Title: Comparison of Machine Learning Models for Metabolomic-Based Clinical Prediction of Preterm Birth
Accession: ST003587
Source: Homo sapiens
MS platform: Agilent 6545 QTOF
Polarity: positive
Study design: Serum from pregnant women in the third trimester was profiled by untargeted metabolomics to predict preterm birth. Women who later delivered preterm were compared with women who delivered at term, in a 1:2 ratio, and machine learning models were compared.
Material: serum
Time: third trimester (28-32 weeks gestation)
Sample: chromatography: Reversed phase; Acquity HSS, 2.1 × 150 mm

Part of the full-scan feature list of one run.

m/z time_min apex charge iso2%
353.172 11.51 7.6e2 - -
303.230 11.52 5.1e3 1 -
517.369 11.53 1.2e3 1 -
743.395 11.53 8.2e2 1 -
438.286 11.55 1.1e3 2 -
473.342 11.55 1.1e3 1 -
233.189 11.55 7.4e2 - -
429.317 11.58 1.0e3 - -
432.278 11.60 8.2e2 - -
512.502 11.61 1.8e3 - -
511.835 11.62 7.7e2 - -
511.333 11.65 1.2e3 1 -
338.304 11.65 1.2e3 1 -
331.223 11.65 1.1e3 - -
431.275 11.66 3.3e3 - -
425.213 11.66 1.1e3 - -
105.953 11.67 8.8e2 - -
228.232 11.68 1.1e3 - -
311.254 11.69 1.9e3 - -
311.218 11.69 1.4e3 - -
329.243 11.71 1.5e3 1 -
517.369 11.71 1.0e3 1 -
473.343 11.73 1.4e3 1 -
493.275 11.73 9.6e2 - -
429.317 11.75 1.9e3 1 -
315.228 11.77 4.7e3 - -
341.265 11.77 2.5e3 1 -
385.291 11.77 2.2e3 1 -
199.169 11.78 3.7e3 1 -
332.278 11.78 2.0e3 1 -
111.116 11.79 2.3e3 - -
549.338 11.80 6.8e2 - -
489.320 11.81 8.6e2 - -
313.233 11.84 1.8e3 1 -
333.241 11.84 1.6e3 1 -
336.310 11.84 1.3e3 - -
378.299 11.84 1.2e3 - -
297.239 11.87 2.9e3 1 -
329.244 11.93 4.8e3 - -
352.320 11.93 3.5e3 1 -
335.150 11.93 2.4e3 1 36
496.361 11.94 2.7e3 1 -
473.286 11.94 4.6e3 1 -
466.533 11.96 1.5e3 1 -
317.244 11.98 1.4e3 1 -
340.319 11.98 7.0e2 - -
355.280 12.00 1.5e3 1 -
540.533 12.02 2.8e3 - -
350.304 12.03 2.6e3 1 -
305.246 12.03 1.8e3 1 -
374.301 12.03 7.5e2 - -
343.223 12.04 1.7e3 1 -
509.379 12.04 1.1e3 1 -
541.536 12.04 7.9e2 - -
619.437 12.04 7.8e2 - -
751.458 12.04 7.2e2 1 -
460.362 12.04 4.6e3 1 -
489.353 12.04 1.9e3 1 -
326.161 12.04 1.1e3 - -
533.379 12.04 1.1e3 1 -
432.330 12.04 8.7e2 1 -
475.301 12.04 7.6e2 - -
459.268 12.05 5.5e3 1 -
140.068 12.05 9.3e2 - -
527.255 12.05 8.8e2 - -
415.303 12.05 8.0e2 - -
226.951 12.05 1.8e3 - -
158.963 12.05 1.3e3 - -
487.338 12.05 7.5e2 - -
313.213 12.05 7.5e2 - -
421.109 12.05 7.4e2 - -
90.976 12.06 1.0e3 - -
423.210 12.06 7.9e2 - -
537.338 12.06 9.8e2 - -
333.241 12.06 9.7e2 - -
575.410 12.06 9.3e2 1 -
485.111 12.07 2.4e3 1 21
355.223 12.07 1.5e3 1 -
507.291 12.08 1.9e3 1 -
508.187 12.08 8.3e2 1 -
378.299 12.09 9.2e2 - -
531.381 12.09 1.1e3 - -
530.367 12.10 9.4e2 - -
487.358 12.12 1.0e3 - -
123.091 12.13 1.3e3 - -
146.980 12.14 3.4e3 - -
443.332 12.14 1.0e3 1 -
103.955 12.15 2.1e3 - -
124.087 12.16 1.1e3 - -
385.166 12.21 1.9e3 1 37
356.351 12.22 7.4e2 - -
333.275 12.22 6.9e2 - -
563.353 12.25 7.0e2 - -
311.150 12.26 1.5e3 - -
352.177 12.26 3.7e3 1 37
362.304 12.29 1.2e3 - -
317.246 12.30 3.9e3 - -
257.225 12.30 9.4e2 - -
350.304 12.31 1.4e3 - -
126.967 12.31 7.3e2 - -
490.351 12.32 2.3e3 1 -
520.579 12.32 7.6e2 1 -
378.299 12.36 2.1e3 1 -
355.223 12.36 1.3e3 - -
349.209 12.36 6.7e2 - -
305.246 12.37 2.0e3 1 -
429.153 12.37 7.6e2 - -
115.964 12.40 7.5e2 - -
140.995 12.40 9.4e2 - -
381.203 12.41 7.7e2 - -
99.968 12.41 1.4e3 - -
143.959 12.42 2.4e3 - -
317.246 12.42 5.1e3 1 -
100.956 12.42 1.1e3 - -
257.225 12.43 2.1e3 1 -
362.304 12.43 1.4e3 1 -
691.489 12.43 3.5e3 1 10
184.985 12.44 5.8e3 - -
186.980 12.44 1.7e3 - -
993.536 12.44 9.1e2 1 -
637.303 12.45 1.0e3 1 -
139.987 12.45 9.5e2 - -
98.961 12.45 2.8e3 - -
548.393 12.47 1.7e3 1 -
525.317 12.48 2.2e3 1 -
341.159 12.48 6.9e2 - -
727.273 12.49 3.4e3 1 -
463.338 12.50 1.8e3 1 -
489.352 12.50 1.5e3 1 -
437.192 12.50 1.3e3 - -
343.223 12.50 1.2e3 - -
513.352 12.50 1.1e3 1 -
559.395 12.50 1.1e3 1 -
485.320 12.50 9.4e2 1 -
281.246 12.50 7.7e2 - -
90.976 12.50 7.0e2 - -
535.395 12.50 4.1e3 1 9
557.378 12.50 1.5e3 1 -
140.068 12.50 1.4e3 - -
303.153 12.50 1.3e3 - -
568.564 12.50 7.5e2 - -
353.264 12.50 7.4e2 - -
511.335 12.51 6.7e2 - -
561.410 12.51 1.6e3 1 -
405.153 12.51 1.3e3 - -
531.361 12.51 1.1e3 1 -
509.380 12.52 3.3e3 1 -
487.337 12.52 1.6e3 - -
640.343 12.52 8.1e2 1 -
381.203 12.55 1.5e3 1 40
380.314 12.61 1.9e3 1 -
145.954 12.62 1.0e3 - -
548.611 12.63 7.4e2 - -
535.395 12.64 9.0e2 1 -
284.910 12.66 7.3e2 - -
243.884 12.67 9.1e2 - -
502.350 12.74 1.1e3 1 -
363.182 12.75 1.4e3 - -
574.408 12.76 6.8e2 - -
558.397 12.78 9.4e2 1 -
479.311 12.85 6.7e2 - -
502.387 12.85 3.5e3 1 -
469.387 12.90 1.8e3 1 -
514.445 12.90 1.7e3 1 -
521.418 12.91 1.2e3 1 -
412.319 12.91 9.8e2 1 -
380.314 12.94 1.2e3 - -
582.205 12.95 1.1e3 1 36
584.487 12.95 1.8e3 1 -
559.129 12.95 6.7e2 - -
397.215 12.96 1.3e3 - -
513.351 12.97 3.5e3 1 -
542.384 12.97 1.8e3 - -
605.374 12.97 1.3e3 1 -
535.333 12.97 7.7e2 - -
541.384 12.98 1.6e3 - -
537.410 12.98 1.6e3 1 -
543.398 12.98 1.2e3 - -
559.394 12.98 1.1e3 1 -
489.353 12.98 2.2e3 1 -
158.963 12.98 2.2e3 - -
519.306 12.98 1.5e3 1 -
613.441 12.98 6.7e2 - -
140.068 12.99 1.4e3 - -
493.324 12.99 1.3e3 - -
107.966 12.99 1.1e3 - -
537.350 12.99 8.7e2 1 -
90.976 12.99 2.3e3 - -
515.368 12.99 2.1e3 1 -
511.335 12.99 1.2e3 1 -
449.140 12.99 7.2e2 - -
607.390 13.00 3.9e3 1 -
586.502 13.00 1.9e3 1 -
226.951 13.00 3.8e3 - -
539.367 13.00 9.0e2 1 -
437.192 13.01 1.4e3 - -
517.383 13.01 8.0e2 - -
591.385 13.02 1.8e3 1 -
395.219 13.03 3.3e3 1 -
243.941 13.03 1.2e3 - -
